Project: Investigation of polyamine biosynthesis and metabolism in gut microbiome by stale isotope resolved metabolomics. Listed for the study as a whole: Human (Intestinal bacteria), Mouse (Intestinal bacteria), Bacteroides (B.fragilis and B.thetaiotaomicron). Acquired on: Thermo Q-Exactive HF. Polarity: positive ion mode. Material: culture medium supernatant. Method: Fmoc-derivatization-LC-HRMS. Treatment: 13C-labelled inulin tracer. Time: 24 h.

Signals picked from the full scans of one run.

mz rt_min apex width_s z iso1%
217.104 1.42 2.5e6 6 1 9
195.123 1.42 2.0e6 5 1 10
240.180 1.42 1.0e6 4 1 12
213.087 1.42 8.4e5 4 - -
149.045 1.42 6.7e5 3 - -
81.070 1.43 2.4e6 8 - -
88.076 1.43 9.2e5 17 - -
229.104 1.43 1.4e6 4 1 9
130.050 1.44 9.8e5 2 - -
137.132 1.44 9.5e5 98 - -
130.123 1.45 5.5e5 13 - -
121.101 1.45 1.0e6 45 - -
171.076 1.45 9.6e5 5 - -
219.079 1.46 1.3e6 5 1 10
300.060 1.46 9.3e5 333 - -
136.021 1.47 1.9e6 13 - -
201.123 1.47 1.6e6 5 1 11
128.951 1.47 1.3e6 18 - -
149.045 1.47 7.1e5 7 - -
205.010 1.47 1.0e6 6 - -
125.071 1.48 1.2e6 7 - -
187.144 1.48 3.0e6 5 1 12
170.042 1.48 1.7e6 7 - -
151.123 1.48 1.3e6 6 - -
233.103 1.48 1.0e6 5 - -
148.060 1.48 8.1e5 5 - -
88.040 1.48 8.0e5 5 - -
130.050 1.49 3.0e6 5 1 7
127.074 1.49 7.6e5 5 - -
192.024 1.50 6.9e5 3 - -
259.123 1.51 1.5e6 4 - -
89.060 1.52 2.7e6 5 - -
204.161 1.52 1.4e6 5 - -
113.096 1.52 5.9e5 83 - -
101.073 1.52 2.9e6 6 - -
200.147 1.53 2.1e6 5 1 5
158.964 1.53 7.7e5 6 - -
235.107 1.53 3.0e6 6 1 15
130.065 1.54 6.8e5 6 - -
301.058 1.54 6.7e5 345 - -
178.065 1.54 5.6e5 7 - -
221.169 1.55 1.1e6 7 2 30
137.060 1.55 7.3e5 16 - -
129.127 1.56 9.8e5 73 - -
128.143 1.56 7.9e5 6 - -
89.060 1.59 2.9e6 3 - -
100.102 1.59 7.4e5 2 - -
149.045 1.59 6.5e5 4 - -
106.992 1.59 6.4e5 14 - -
109.101 1.59 6.3e5 70 - -
373.097 1.59 5.9e5 294 - -
270.192 1.61 1.7e6 6 1 12
167.081 1.61 6.2e5 5 - -
114.091 1.62 2.6e6 20 - -
130.008 1.62 9.8e5 18 - -
171.113 1.63 1.7e6 6 1 10
137.060 1.63 5.5e5 4 1 6
152.070 1.64 7.3e5 7 - -
211.132 1.64 5.1e5 5 - -
285.069 1.64 6.3e5 6 1 12
147.140 1.65 6.4e5 7 - -
145.133 1.65 5.5e5 7 - -
187.144 1.66 2.5e6 7 - -
188.147 1.66 7.5e5 7 - -
346.222 1.66 5.0e5 6 1 24
136.021 1.67 1.9e6 19 - -
241.079 1.67 1.8e6 7 1 11
120.024 1.67 1.0e6 38 - -
130.966 1.67 7.8e5 14 - -
81.070 1.68 2.1e6 2 - -
149.045 1.68 6.7e5 3 - -
213.123 1.68 6.2e5 10 - -
80.050 1.68 1.1e6 4 - -
102.013 1.69 5.9e5 51 - -
137.060 1.69 5.5e5 9 1 12
81.070 1.70 2.2e6 1 - -
285.134 1.70 8.2e5 6 1 17
149.045 1.71 6.1e5 2 - -
235.185 1.72 7.7e5 6 - -
171.095 1.72 6.1e5 6 - -
81.070 1.73 2.1e6 3 - -
101.096 1.73 1.6e6 11 - -
91.039 1.73 1.8e6 11 - -
128.951 1.73 1.1e6 2 - -
111.117 1.73 6.0e5 77 - -
139.086 1.75 1.8e6 6 1 10
102.128 1.75 1.0e6 27 - -
223.105 1.75 1.2e6 6 1 12
250.116 1.75 9.2e5 6 - -
130.008 1.76 9.5e5 3 - -
121.101 1.76 9.3e5 10 - -
173.128 1.76 8.2e5 7 1 9
135.117 1.76 1.3e6 2 - -
128.951 1.76 1.1e6 3 - -
80.050 1.77 1.2e6 2 - -
211.107 1.77 1.0e6 7 - -
149.045 1.77 6.4e5 3 - -
79.055 1.78 2.1e6 11 - -
102.128 1.78 9.7e5 2 - -
106.992 1.78 5.6e5 5 - -
81.070 1.80 2.3e6 3 - -
80.050 1.80 1.1e6 3 - -
128.951 1.81 1.5e6 4 - -
158.961 1.81 1.4e6 59 - -
102.128 1.81 9.4e5 2 - -
188.074 1.82 1.2e6 7 1 9
81.070 1.83 2.1e6 1 - -
102.128 1.84 1.0e6 2 - -
101.096 1.85 1.6e6 12 - -
284.206 1.85 1.4e6 7 1 12
137.060 1.85 5.0e5 4 - -
89.060 1.86 3.0e6 54 - -
91.039 1.86 1.8e6 6 - -
135.117 1.86 1.5e6 6 - -
79.055 1.87 2.1e6 5 - -
149.045 1.87 6.8e5 6 - -
128.951 1.87 1.1e6 1 - -
261.130 1.87 8.5e5 5 - -
130.966 1.87 6.7e5 3 - -
81.070 1.88 2.3e6 4 - -
183.113 1.88 7.3e5 13 1 13
80.050 1.89 1.1e6 4 - -
102.128 1.89 1.0e6 4 - -
130.008 1.89 9.9e5 3 - -
197.128 1.89 1.4e6 7 1 10
237.121 1.89 1.2e6 7 1 12
169.133 1.89 1.1e6 7 1 10
128.951 1.91 1.1e6 3 - -
149.045 1.91 6.9e5 3 - -
203.085 1.92 1.6e6 7 1 10
121.101 1.92 1.0e6 12 - -
91.039 1.93 2.0e6 9 - -
155.081 1.93 2.6e6 7 1 8
115.112 1.94 1.2e6 68 - -
108.053 1.94 1.0e6 15 - -
130.008 1.94 1.0e6 2 - -
142.086 1.94 5.3e5 8 - -
102.128 1.95 8.6e5 1 - -
139.112 1.96 1.5e6 122 - -
81.070 1.97 2.0e6 1 - -
135.117 1.97 1.4e6 3 - -
102.128 1.97 8.9e5 3 - -
115.039 1.97 8.2e5 2 - -
80.050 1.98 1.1e6 5 - -
227.175 1.98 7.0e5 7 1 17
149.045 1.98 6.3e5 5 - -
228.134 2.00 2.1e6 9 1 12
211.107 2.00 1.4e6 9 1 13
130.966 2.00 5.8e5 9 - -
371.101 2.01 3.0e6 404 1 28
128.951 2.01 1.1e6 4 - -
121.101 2.01 9.0e5 2 - -
271.263 2.01 6.0e5 405 - -
81.070 2.01 2.3e6 5 - -
136.021 2.01 1.9e6 5 - -
135.117 2.01 1.4e6 2 - -
85.065 2.01 9.6e5 23 - -
87.045 2.02 7.2e5 34 - -
206.048 2.03 1.1e6 7 1 12
115.039 2.03 2.4e6 6 1 7
102.128 2.03 9.7e5 2 - -
213.123 2.04 5.2e5 7 - -
130.008 2.04 9.7e5 3 - -
304.176 2.05 1.2e6 6 1 16
80.050 2.05 1.1e6 8 - -
102.128 2.06 1.0e6 2 - -
130.966 2.07 5.6e5 2 - -
81.070 2.08 2.1e6 2 - -
128.951 2.09 1.1e6 2 - -
130.966 2.10 6.2e5 9 - -
81.070 2.11 2.1e6 1 - -
115.039 2.11 1.3e6 3 - -
101.096 2.11 1.6e6 7 - -
130.008 2.11 1.0e6 4 - -
83.086 2.11 7.9e5 6 - -
149.045 2.11 6.7e5 8 - -
106.992 2.11 5.8e5 18 - -
143.143 2.12 8.5e5 77 - -
97.102 2.12 6.9e5 18 - -
128.951 2.13 1.1e6 3 - -
81.070 2.13 2.1e6 2 - -
95.086 2.14 6.7e5 28 - -
136.021 2.15 1.8e6 11 - -
80.050 2.15 1.1e6 3 - -
81.070 2.15 2.2e6 3 - -
106.992 2.17 5.9e5 9 - -
128.951 2.17 1.0e6 4 - -
130.008 2.17 9.5e5 3 - -
317.215 2.18 1.5e6 7 - -
102.128 2.19 9.5e5 5 - -
149.045 2.19 6.0e5 2 - -
80.050 2.20 1.0e6 3 - -
181.097 2.20 5.3e5 8 1 12
120.024 2.20 1.0e6 49 - -
136.022 2.21 1.7e6 2 - -
135.117 2.23 1.3e6 2 - -
130.008 2.23 9.3e5 3 - -
149.045 2.23 6.1e5 5 - -
128.951 2.23 1.0e6 1 - -
129.127 2.23 8.5e5 8 - -
91.039 2.24 1.9e6 27 - -
79.055 2.24 2.0e6 48 - -
172.116 2.24 7.4e5 8 1 7
143.107 2.26 5.4e5 367 - -
135.117 2.27 1.5e6 2 - -
80.050 2.27 1.1e6 7 - -
102.128 2.27 9.4e5 2 - -
128.951 2.28 9.8e5 3 - -
136.021 2.29 1.8e6 5 - -
130.008 2.29 9.5e5 5 - -
149.045 2.30 6.6e5 1 - -
81.070 2.32 2.1e6 3 - -
130.966 2.32 5.5e5 7 - -
136.021 2.32 1.7e6 3 - -
128.951 2.32 1.1e6 6 - -
102.128 2.33 9.2e5 1 - -
121.101 2.33 9.1e5 11 - -
95.086 2.34 6.2e5 3 - -
80.050 2.35 1.1e6 5 - -
135.117 2.36 1.4e6 7 - -
259.107 2.36 1.1e6 9 1 15
130.008 2.36 9.6e5 4 - -
173.128 2.36 5.1e5 8 - -
143.143 2.36 7.9e5 22 - -
149.045 2.36 6.4e5 7 - -
141.102 2.38 6.7e5 8 1 10
106.992 2.38 6.2e5 43 - -
169.097 2.39 1.6e6 8 1 8
276.134 2.40 6.8e5 7 1 19
136.021 2.40 1.7e6 3 - -
153.102 2.40 5.4e5 13 - -
114.092 2.42 2.8e6 31 - -
102.092 2.42 1.4e6 4 1 6
224.062 2.43 7.6e5 263 - -
102.128 2.44 1.0e6 10 - -
136.021 2.45 1.7e6 4 - -
115.039 2.45 1.6e6 2 - -
298.116 2.45 5.5e5 7 1 15
130.966 2.45 5.4e5 7 - -
101.096 2.45 1.6e6 23 - -
102.092 2.45 1.4e6 5 - -
135.117 2.47 1.4e6 2 - -
130.008 2.47 9.7e5 12 - -
95.086 2.47 6.7e5 55 - -
80.050 2.47 1.1e6 6 - -
130.966 2.48 6.0e5 15 - -
81.070 2.48 2.2e6 4 - -
203.166 2.49 6.0e5 8 - -
248.982 2.49 9.5e5 8 - -
121.101 2.49 9.1e5 4 - -
149.045 2.49 6.4e5 2 - -
296.131 2.51 1.3e6 9 1 21
120.039 2.51 8.4e5 2 - -
306.181 2.51 6.0e5 14 1 21
136.021 2.51 1.8e6 3 - -
293.190 2.51 1.4e6 8 2 38
136.076 2.51 6.9e5 8 1 7
262.120 2.52 1.1e6 10 - -
102.092 2.52 8.8e5 26 - -
137.060 2.52 6.2e5 50 - -
521.239 2.52 2.0e6 7 - -
543.221 2.52 1.4e6 7 1 35
299.079 2.52 1.0e6 32 1 12
159.065 2.52 1.0e6 116 1 10
81.070 2.53 2.3e6 8 - -
91.039 2.54 1.9e6 3 - -
83.086 2.54 7.9e5 31 - -
228.048 2.55 1.5e6 9 1 10
135.117 2.55 1.4e6 7 - -
100.076 2.55 1.3e6 2 - -
206.066 2.55 1.1e6 9 - -
87.045 2.55 1.0e6 13 - -
143.143 2.55 9.1e5 33 - -
261.134 2.55 7.2e5 7 - -
522.243 2.55 6.9e5 7 - -
251.123 2.56 9.4e5 10 1 10
120.039 2.56 1.9e6 6 1 4
118.032 2.57 1.4e6 9 - -
102.128 2.57 9.1e5 8 - -
198.053 2.57 5.9e5 9 - -
80.050 2.57 1.0e6 6 - -
283.175 2.58 3.0e6 8 1 14
136.021 2.58 1.7e6 4 - -
328.232 2.58 1.0e6 8 1 18
300.201 2.59 1.9e6 8 1 13
121.101 2.59 1.0e6 10 - -
172.116 2.60 1.4e6 8 - -
91.039 2.61 1.8e6 5 1 5
149.045 2.61 6.6e5 2 - -
136.021 2.62 1.8e6 2 - -
120.039 2.62 1.7e6 2 - -
149.977 2.62 7.0e5 132 - -
118.086 2.62 5.7e5 66 - -
116.053 2.64 1.9e6 14 - -
87.045 2.64 7.8e5 54 - -
115.112 2.65 1.2e6 47 - -
130.008 2.65 9.3e5 1 - -
100.076 2.66 1.2e6 2 - -
102.128 2.66 9.1e5 2 - -
143.039 2.66 5.3e5 55 - -
295.185 2.66 5.1e5 8 - -
296.188 2.67 1.8e6 7 - -
101.096 2.67 1.6e6 12 - -
135.117 2.67 1.3e6 4 - -
128.951 2.67 9.3e5 3 - -
115.039 2.68 1.7e6 3 - -
130.008 2.68 8.7e5 2 - -
149.045 2.68 6.2e5 4 - -
81.070 2.68 2.1e6 3 - -
115.095 2.68 5.1e5 10 - -
85.065 2.69 1.0e6 52 - -
100.076 2.69 1.2e6 11 - -
102.128 2.69 1.1e6 2 - -
80.050 2.70 1.0e6 2 - -
149.045 2.70 6.4e5 2 - -
89.060 2.71 2.9e6 11 - -
130.966 2.72 5.2e5 22 - -
128.951 2.73 9.8e5 15 - -
79.055 2.74 1.9e6 5 - -
149.045 2.75 6.5e5 4 - -
81.070 2.75 2.3e6 4 - -
298.081 2.75 8.4e5 250 - -
91.039 2.76 1.8e6 4 - -
130.008 2.76 8.9e5 10 - -
136.076 2.76 5.2e5 2 - -
136.021 2.77 1.7e6 6 - -
108.053 2.77 1.1e6 18 - -
201.102 2.77 7.8e5 9 1 15
262.120 2.77 9.2e5 8 - -
362.128 2.77 5.4e5 8 - -
263.129 2.79 1.3e6 9 1 10
543.221 2.79 9.6e5 6 1 33
150.027 2.79 9.3e5 137 - -
197.117 2.79 6.1e5 8 - -
136.076 2.80 6.8e5 2 - -
79.055 2.80 1.8e6 2 - -
123.117 2.80 5.5e5 156 - -
114.091 2.81 2.8e6 14 - -
149.045 2.81 6.4e5 2 - -
80.050 2.81 1.0e6 9 1 11
149.045 2.83 6.2e5 1 - -
87.081 2.83 8.8e5 36 - -
198.125 2.83 8.3e5 8 - -
89.060 2.84 2.8e6 2 - -
79.055 2.84 2.0e6 2 - -
136.021 2.84 1.7e6 4 - -
101.096 2.84 1.7e6 9 - -
83.086 2.84 9.1e5 16 - -
129.127 2.84 9.0e5 22 - -
123.044 2.84 5.2e5 49 - -
135.117 2.84 1.5e6 9 - -
81.070 2.85 2.3e6 1 - -
91.039 2.85 1.9e6 6 - -
169.133 2.85 9.7e5 8 1 14
337.126 2.85 8.3e5 7 - -
136.021 2.87 1.7e6 2 1 12
219.110 2.87 6.6e5 9 - -
149.045 2.87 6.3e5 3 - -
135.117 2.88 1.2e6 2 - -
121.101 2.88 8.8e5 19 - -
97.102 2.88 6.7e5 146 - -
315.145 2.88 5.8e5 9 - -
136.021 2.89 1.7e6 3 - -
130.050 2.90 1.2e6 2 - -
100.076 2.90 1.1e6 9 - -
149.045 2.91 6.6e5 3 - -
137.060 2.91 6.0e5 21 - -
113.096 2.91 5.4e5 55 - -
81.070 2.91 2.3e6 10 - -
89.060 2.92 3.0e6 4 - -
91.039 2.92 1.8e6 1 - -
185.128 2.92 1.5e6 10 - -
135.117 2.92 1.3e6 2 - -
80.050 2.93 9.7e5 4 - -
101.097 2.95 1.5e6 1 - -
236.111 2.95 5.5e5 8 - -
91.039 2.96 1.9e6 18 - -
129.127 2.96 9.6e5 18 - -
149.045 2.96 6.8e5 3 - -
136.021 2.97 1.7e6 6 - -
227.139 2.97 8.9e5 8 1 13
102.128 2.97 1.1e6 10 - -
218.102 2.97 7.3e5 7 - -
79.055 2.98 2.0e6 23 - -
102.092 2.99 1.1e6 29 - -
239.079 2.99 1.0e6 7 1 24
88.040 3.00 3.1e6 3 1 4
184.058 3.00 2.9e6 8 1 8
197.120 3.00 7.4e5 11 - -
121.065 3.01 9.8e5 5 1 11
241.086 3.01 7.5e5 7 - -
197.136 3.01 5.9e5 6 - -
149.045 3.01 6.2e5 3 - -
197.121 3.03 6.6e5 4 1 9
298.134 3.03 6.0e5 10 - -
277.103 3.04 1.6e6 7 1 10
295.111 3.04 5.4e5 7 1 18
135.117 3.05 1.3e6 5 - -
81.071 3.05 1.9e6 3 - -
322.160 3.05 1.5e6 8 - -
